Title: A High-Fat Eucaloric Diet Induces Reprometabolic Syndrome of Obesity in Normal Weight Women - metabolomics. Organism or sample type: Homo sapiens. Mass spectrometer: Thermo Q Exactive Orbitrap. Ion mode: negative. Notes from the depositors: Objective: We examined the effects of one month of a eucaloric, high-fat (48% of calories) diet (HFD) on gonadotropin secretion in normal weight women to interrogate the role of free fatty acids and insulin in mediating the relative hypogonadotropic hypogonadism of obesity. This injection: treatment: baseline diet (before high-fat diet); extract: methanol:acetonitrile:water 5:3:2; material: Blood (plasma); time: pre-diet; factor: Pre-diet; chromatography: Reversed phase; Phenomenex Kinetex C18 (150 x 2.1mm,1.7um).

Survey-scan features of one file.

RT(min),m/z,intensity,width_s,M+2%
1.96,305.180,5.5e4,10,-
1.96,648.315,4.8e4,4,-
1.96,666.399,4.3e4,5,-
1.96,273.135,4.1e4,2,-
1.97,150.001,2.8e5,2,-
1.97,652.384,4.2e4,2,-
1.97,580.326,2.3e5,5,-
1.97,333.208,1.7e5,3,-
1.97,500.279,1.2e5,13,-
1.97,381.232,1.1e5,2,-
1.97,590.347,6.6e4,9,-
1.98,885.551,1.0e5,11,-
1.98,604.363,5.6e4,7,-
1.98,506.325,5.2e4,4,-
1.98,353.216,5.0e4,2,-
1.98,528.310,4.6e4,10,-
1.98,283.192,2.3e5,12,-
1.98,277.144,1.1e5,2,-
1.98,433.263,7.2e4,15,-
1.98,294.179,6.6e4,2,-
1.98,343.071,5.9e4,6,-
1.98,357.087,5.6e4,5,-
1.98,295.086,5.6e4,5,-
1.98,94.028,3.8e4,4,-
1.99,213.149,2.5e5,13,-
1.99,152.034,1.6e5,2,-
1.99,321.211,9.6e4,3,-
1.99,660.350,7.1e4,6,-
1.99,351.221,5.9e4,2,-
1.99,225.113,5.3e4,7,-
2.00,632.319,2.5e5,6,-
2.00,646.335,1.4e5,6,-
2.00,803.565,1.2e5,21,-
2.00,112.050,8.3e4,11,-
2.00,151.050,6.4e4,13,-
2.00,419.230,5.5e4,4,-
2.00,197.118,3.7e4,3,-
2.00,187.097,3.4e4,3,-
2.00,199.170,1.7e5,4,-
2.00,257.176,1.7e5,5,-
2.00,473.283,1.4e5,3,-
2.00,419.248,1.3e5,10,-
2.00,453.286,1.2e5,3,-
2.00,211.127,1.2e5,11,-
2.00,504.310,1.1e5,6,-
2.00,528.274,5.8e4,4,-
2.00,431.247,5.1e4,9,-
2.01,144.922,2.2e5,13,-
2.01,636.262,9.4e4,5,-
2.01,467.302,7.6e4,3,-
2.01,373.242,7.2e4,12,-
2.01,478.294,3.4e5,6,-
2.01,299.198,6.4e4,2,-
2.01,554.303,5.9e4,7,-
2.02,270.208,1.5e5,3,-
2.02,343.213,1.2e5,4,-
2.02,483.245,5.0e4,4,-
2.02,189.058,3.1e4,2,-
2.03,268.192,4.8e4,6,-
2.04,599.321,6.3e4,5,-
2.04,160.935,5.5e4,10,-
2.04,191.093,4.5e4,3,-
2.04,195.102,4.1e4,2,-
2.04,297.047,2.2e5,3,-
2.04,315.058,6.6e4,2,-
2.04,313.120,5.2e4,2,-
2.04,81.044,5.1e4,5,-
2.04,176.082,4.4e4,2,-
2.04,121.059,3.6e4,2,-
2.04,158.046,3.4e4,4,-
2.05,582.378,3.8e5,16,-
2.05,445.138,2.1e5,12,-
2.05,153.091,2.0e5,4,-
2.05,215.051,1.7e5,3,-
2.05,521.119,7.5e4,9,-
2.05,507.157,7.1e4,6,-
2.05,257.133,5.8e4,8,-
2.05,125.096,5.5e4,2,-
2.05,319.195,5.0e4,10,-
2.05,433.237,4.6e4,4,-
2.05,99.044,3.7e4,3,-
2.05,200.094,7.8e4,10,-
2.05,156.056,7.8e4,3,-
2.05,212.094,6.9e4,2,-
2.05,269.176,6.4e4,12,-
2.05,158.071,5.9e4,3,-
2.05,202.073,5.7e4,3,-
2.05,216.089,4.8e4,2,-
2.05,115.029,4.4e4,2,-
2.05,190.073,4.3e4,3,-
2.05,229.144,3.9e4,2,-
2.05,203.093,3.8e4,2,-
2.05,125.054,3.7e4,4,-
2.05,141.066,3.7e4,4,-
2.06,503.109,2.6e5,10,23
2.06,437.291,2.5e5,3,-
2.06,451.307,2.3e5,3,-
2.06,596.498,4.7e4,5,-
2.06,452.279,4.5e4,5,-
2.06,506.326,4.0e4,2,-
2.06,281.176,3.9e4,6,-
2.06,583.382,1.3e5,13,-
2.06,538.316,9.8e4,7,-
2.06,299.187,8.2e4,5,-
2.06,567.351,8.1e4,8,-
2.06,248.961,8.1e4,10,-
2.06,417.232,6.9e4,12,-
2.06,262.976,4.9e4,9,-
2.06,626.347,4.6e4,2,-
2.07,291.160,7.5e4,4,-
2.07,612.331,5.7e4,5,-
2.07,157.061,4.7e4,8,-
2.08,224.027,2.0e5,2,-
2.08,285.066,1.9e5,2,-
2.08,225.025,1.6e5,2,-
2.08,91.021,9.5e4,2,-
2.08,431.177,2.0e5,4,-
2.08,286.203,1.6e5,2,-
2.08,311.118,1.2e5,7,-
2.08,155.107,9.9e4,7,-
2.08,226.181,8.0e4,2,-
2.08,359.119,6.4e4,6,-
2.08,272.187,6.1e4,2,-
2.08,311.014,5.0e4,8,-
2.08,197.191,4.9e4,4,-
2.08,373.260,4.1e4,1,-
2.08,391.235,3.7e4,3,-
2.09,271.192,1.5e5,3,-
2.09,295.192,4.1e4,2,-
2.10,552.331,9.8e4,8,-
2.10,164.950,9.7e4,2,-
2.10,827.565,5.8e4,16,-
2.10,422.257,5.7e4,6,-
2.10,195.138,4.1e4,1,-
2.10,72.992,3.3e4,3,-
2.10,403.253,3.5e5,11,19
2.10,282.208,3.0e5,5,-
2.10,580.362,2.9e5,7,-
2.10,215.165,2.9e5,12,-
2.10,359.263,2.4e5,7,-
2.10,566.348,2.2e5,7,-
2.10,406.271,1.8e5,9,-
2.10,277.145,1.4e5,3,-
2.10,421.149,1.3e5,12,-
2.10,421.263,1.3e5,15,-
2.10,367.198,7.4e4,9,-
2.10,480.310,6.2e4,9,-
2.10,804.574,6.2e4,21,-
2.10,319.177,6.1e4,6,-
2.10,436.283,5.6e4,5,-
2.10,468.235,4.5e4,2,-
2.10,143.045,4.2e4,3,-
2.10,158.975,3.4e4,2,-
2.11,209.118,1.8e5,12,-
2.11,167.107,1.5e5,9,-
2.11,279.197,1.1e5,2,-
2.11,469.193,8.4e4,9,-
2.11,418.271,8.0e4,11,-
2.11,371.226,6.4e4,15,-
2.11,225.186,4.8e4,2,-
2.11,253.145,4.3e4,2,-
2.11,168.989,4.0e4,5,-
2.12,331.249,3.6e4,3,-
2.12,371.139,3.1e5,7,-
2.12,425.131,1.2e5,9,-
2.12,497.168,6.9e4,7,-
2.12,379.198,6.6e4,4,-
2.12,587.239,4.8e4,2,-
2.12,341.252,4.6e4,4,-
2.12,359.245,4.3e4,6,-
2.13,419.152,3.8e5,9,-
2.13,193.123,3.5e5,3,-
2.13,417.268,3.5e5,11,-
2.13,468.191,2.8e5,10,-
2.13,490.149,2.2e5,9,-
2.13,433.152,1.7e5,8,-
2.13,876.577,1.5e5,21,-
2.13,357.247,1.3e5,12,-
2.13,191.107,1.1e5,8,-
2.13,435.279,1.1e5,13,-
2.13,219.102,9.2e4,2,-
2.13,793.583,7.3e4,20,-
2.13,353.184,7.2e4,7,-
2.13,375.258,6.5e4,18,-
2.13,213.186,6.4e4,20,-
2.13,283.211,5.9e4,3,-
2.13,205.123,5.9e4,1,-
2.13,501.111,5.6e4,15,-
2.13,347.226,5.1e4,5,-
2.13,233.155,4.8e4,4,-
2.13,859.532,4.8e4,2,-
2.13,127.039,4.3e4,2,-
2.13,701.534,4.1e4,4,-
2.13,740.525,3.5e4,2,-
2.13,243.197,2.9e5,2,-
2.13,309.208,2.8e5,5,-
2.13,447.171,1.8e5,12,-
2.13,448.173,1.5e5,2,-
2.13,826.561,1.2e5,15,-
2.13,230.184,5.4e4,5,-
